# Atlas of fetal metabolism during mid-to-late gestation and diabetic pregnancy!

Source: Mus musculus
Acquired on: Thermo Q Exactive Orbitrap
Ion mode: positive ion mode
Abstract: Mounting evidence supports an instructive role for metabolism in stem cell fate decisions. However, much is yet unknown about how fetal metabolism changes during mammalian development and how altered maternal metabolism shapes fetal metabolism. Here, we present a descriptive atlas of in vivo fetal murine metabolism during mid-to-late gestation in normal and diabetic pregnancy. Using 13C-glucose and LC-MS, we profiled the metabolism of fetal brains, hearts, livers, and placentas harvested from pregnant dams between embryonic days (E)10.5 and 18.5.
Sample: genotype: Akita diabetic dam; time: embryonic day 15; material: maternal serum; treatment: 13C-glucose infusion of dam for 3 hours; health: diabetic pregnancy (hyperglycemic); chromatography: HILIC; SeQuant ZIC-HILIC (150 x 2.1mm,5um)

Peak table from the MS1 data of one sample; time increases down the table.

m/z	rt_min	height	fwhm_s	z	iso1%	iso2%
246.921	14.26	5.2e3	53	-	-	-
188.091	14.26	5.1e3	35	-	-	-
117.139	14.32	5.6e3	113	-	-	-
198.123	14.32	4.7e3	21	-	-	-
122.081	14.38	4.5e4	216	-	-	-
195.087	14.38	1.9e4	246	-	-	-
212.138	14.38	1.1e4	81	-	-	-
235.117	14.38	6.5e3	155	-	-	-
175.150	14.38	6.5e3	21	-	-	-
401.885	14.38	6.2e3	46	-	-	-
177.086	14.38	5.5e3	85	-	-	-
212.128	14.43	4.4e4	95	-	-	-
164.091	14.43	1.8e4	255	-	-	-
219.082	14.43	6.8e3	46	-	-	-
195.065	14.43	5.6e3	137	-	-	-
161.092	14.43	5.4e3	92	-	-	-
158.922	14.49	1.2e4	192	-	-	-
215.102	14.55	4.8e3	28	-	-	-
175.142	14.61	2.5e4	28	-	-	-
354.035	14.61	8.8e3	192	-	-	-
118.120	14.61	6.2e3	39	-	-	-
177.122	14.61	6.0e3	28	-	-	-
150.076	14.61	5.9e3	144	-	-	-
104.099	14.61	5.7e3	35	-	-	-
165.113	14.61	5.2e3	25	-	-	-
226.097	14.61	4.7e3	21	-	-	-
220.925	14.67	2.6e4	185	-	-	-
175.059	14.67	2.3e4	28	-	-	-
277.198	14.67	1.0e4	242	-	-	-
275.942	14.67	6.5e3	88	-	-	-
187.096	14.67	5.4e3	46	-	-	-
212.178	14.73	3.2e4	21	-	-	-
175.129	14.73	5.9e3	28	-	-	-
447.924	14.73	4.8e3	46	-	-	-
432.886	14.78	1.3e4	102	-	-	-
427.931	14.78	7.4e3	77	-	-	-
308.999	14.78	6.7e3	81	-	-	-
118.052	14.78	6.4e3	85	-	-	-
212.062	14.84	3.9e4	21	-	-	-
199.997	14.84	6.5e3	137	-	-	-
189.113	14.84	5.1e3	49	-	-	-
468.853	14.84	4.1e3	32	-	-	-
351.936	14.90	5.6e4	102	-	-	-
212.174	14.90	3.8e4	67	-	-	-
261.120	14.90	3.6e4	209	-	-	-
373.944	14.90	2.2e4	95	-	-	-
212.108	14.90	2.1e4	156	-	-	-
256.983	14.90	1.3e4	120	-	-	-
221.016	14.90	1.2e4	141	-	-	-
280.983	14.90	1.1e4	120	-	-	-
117.070	14.90	1.0e4	216	-	-	-
331.943	14.90	8.8e3	130	-	-	-
167.106	14.90	8.4e3	186	-	-	-
195.977	14.90	6.1e3	77	-	-	-
450.009	14.90	6.1e3	92	-	-	-
541.041	14.90	5.9e3	39	-	-	-
313.933	14.90	5.6e3	81	-	-	-
151.086	14.90	5.3e3	74	-	-	-
274.175	14.90	5.3e3	84	-	-	-
91.054	14.90	5.2e3	35	-	-	-
572.825	14.90	5.1e3	35	-	-	-
200.164	14.90	5.0e3	60	-	-	-
206.102	14.90	4.8e3	42	-	-	-
197.016	14.96	7.6e4	137	-	-	-
212.126	14.96	4.0e4	53	-	-	-
274.993	14.96	3.7e4	120	-	-	-
158.081	14.96	1.6e4	347	-	-	-
269.004	14.96	1.6e4	106	-	-	-
277.956	14.96	1.5e4	112	-	-	-
311.944	14.96	1.4e4	102	-	-	-
257.152	14.96	9.6e3	116	-	-	-
257.967	14.96	8.9e3	137	-	-	-
352.970	14.96	8.4e3	88	-	-	-
173.128	14.96	7.3e3	193	-	-	-
278.902	14.96	6.4e3	109	-	-	-
355.944	14.96	6.1e3	67	-	-	-
352.920	14.96	6.1e3	99	-	-	-
379.898	14.96	6.0e3	70	-	-	-
334.960	14.96	6.0e3	95	-	-	-
160.060	14.96	5.9e3	88	-	-	-
144.043	14.96	5.8e3	109	-	-	-
156.002	14.96	5.7e3	74	-	-	-
346.981	15.02	4.4e4	102	1	18	13
251.977	15.02	2.7e4	123	-	-	-
173.017	15.02	1.7e4	134	-	-	-
434.866	15.02	8.2e3	95	-	-	-
194.098	15.02	7.7e3	99	-	-	-
367.910	15.02	5.6e3	63	-	-	-
242.157	15.02	4.8e3	77	-	-	-
207.124	15.02	4.8e3	49	-	-	-
174.001	15.08	2.1e4	127	-	-	-
233.967	15.08	2.0e4	123	-	-	-
275.977	15.08	1.0e4	120	-	-	-
212.136	15.08	9.4e3	53	-	-	-
212.115	15.08	9.0e3	39	-	-	-
313.954	15.08	8.4e3	120	-	-	-
155.990	15.08	6.3e3	102	-	-	-
496.868	15.08	6.2e3	78	-	-	-
250.993	15.14	3.8e4	116	-	-	-
452.879	15.14	2.6e4	99	1	23	-
370.981	15.14	2.3e4	105	-	-	-
216.047	15.14	1.1e4	134	-	-	-
294.024	15.14	1.1e4	106	-	-	-
277.094	15.14	1.0e4	130	-	-	-
262.123	15.14	5.6e3	21	-	-	-
412.887	15.14	4.3e3	53	-	-	-
375.936	15.20	3.6e4	130	1	17	-
240.047	15.20	9.5e3	151	-	-	-
390.876	15.20	7.2e3	81	-	-	-
212.111	15.20	7.1e3	35	-	-	-
316.990	15.20	6.3e3	85	-	-	-
235.977	15.20	6.0e3	92	-	-	-
347.965	15.20	6.0e3	56	-	-	-
289.933	15.20	5.3e3	70	-	-	-
275.956	15.20	5.3e3	67	-	-	-
377.924	15.20	4.8e3	21	-	-	-
552.833	15.20	4.7e3	25	-	-	-
436.857	15.20	4.4e3	67	-	-	-
209.068	15.26	4.3e4	95	-	-	-
454.867	15.26	1.2e4	106	-	-	-
162.070	15.26	1.1e4	148	-	-	-
223.979	15.26	6.6e3	102	-	-	-
220.177	15.26	4.8e3	63	-	-	-
225.122	15.26	4.2e3	46	-	-	-
193.094	15.31	8.9e4	113	-	-	-
297.959	15.31	4.7e4	120	-	-	-
198.000	15.31	3.7e4	141	-	-	-
378.899	15.31	3.0e4	109	-	-	-
545.997	15.31	1.0e4	120	-	-	-
352.936	15.31	8.4e3	106	-	-	-
218.936	15.31	7.7e3	137	-	-	-
199.979	15.31	7.5e3	113	-	-	-
134.081	15.31	5.2e3	78	-	-	-
169.085	15.31	4.8e3	74	-	-	-
212.176	15.37	4.1e4	28	-	-	-
212.053	15.37	1.1e4	56	-	-	-
538.837	15.37	8.9e3	81	-	-	-
142.938	15.37	7.3e3	106	-	-	-
240.918	15.37	6.6e3	78	-	-	-
118.120	15.37	6.4e3	49	-	-	-
143.039	15.43	1.3e5	158	-	-	-
274.943	15.43	2.1e4	120	-	-	-
300.922	15.43	1.5e4	88	-	-	-
140.959	15.43	9.9e3	141	-	-	-
476.851	15.43	7.9e3	92	-	-	-
462.881	15.43	6.1e3	50	-	-	-
180.002	15.43	5.8e3	67	-	-	-
253.179	15.43	5.6e3	102	-	-	-
219.982	15.49	4.0e4	116	-	-	-
418.892	15.49	3.9e4	106	1	16	-
212.011	15.49	3.2e4	39	-	-	-
180.903	15.49	1.2e4	123	-	-	-
142.026	15.49	1.1e4	63	-	-	-
252.048	15.49	5.9e3	71	-	-	-
142.948	15.55	8.7e4	202	-	-	-
374.902	15.55	4.4e4	106	1	16	-
203.052	15.55	2.3e4	109	-	-	-
126.052	15.55	2.2e4	60	-	-	-
440.874	15.55	1.1e4	74	-	-	-
190.143	15.55	6.3e3	141	-	-	-
165.113	15.55	5.9e3	32	-	-	-
298.958	15.55	5.8e3	60	-	-	-
272.032	15.55	5.6e3	56	-	-	-
250.050	15.61	7.8e4	123	-	-	-
273.959	15.61	6.3e4	116	-	-	-
202.068	15.61	4.1e4	91	-	-	-
222.946	15.61	7.8e3	102	-	-	-
208.088	15.61	7.6e3	95	-	-	-
178.968	15.61	7.4e3	71	-	-	-
219.026	15.61	5.6e3	32	-	-	-
160.075	15.61	5.0e3	60	-	-	-
192.167	15.61	4.5e3	39	-	-	-
119.040	15.67	7.1e4	140	-	-	-
438.839	15.67	1.6e4	85	-	-	-
242.906	15.67	1.2e4	116	-	-	-
536.861	15.67	1.2e4	81	-	-	-
458.884	15.67	9.5e3	57	-	-	-
160.901	15.67	7.7e3	113	-	-	-
218.042	15.67	7.1e3	42	-	-	-
102.013	15.67	6.4e3	123	-	-	-
344.891	15.67	5.8e3	60	-	-	-
356.888	15.67	5.7e3	28	-	-	-
400.855	15.67	4.9e3	21	-	-	-
168.946	15.72	2.3e5	28	-	-	-
201.123	15.72	5.6e3	106	-	-	-
196.966	15.79	1.3e4	106	-	-	-
188.027	15.79	9.2e3	49	-	-	-
544.802	15.79	7.2e3	35	-	-	-
251.054	15.79	5.7e3	60	-	-	-
286.200	15.79	4.0e3	18	-	-	-
296.925	15.84	3.6e4	78	-	-	-
212.126	15.84	3.2e4	21	-	-	-
340.914	15.84	3.2e4	74	-	-	-
195.982	15.84	3.1e4	106	-	-	-
212.059	15.84	2.8e4	21	-	-	-
422.863	15.84	2.0e4	67	-	-	-
144.065	15.84	1.6e4	31	-	-	-
266.914	15.84	1.3e4	53	-	-	-
120.024	15.84	1.2e4	134	-	-	-
384.904	15.84	1.1e4	57	-	-	-
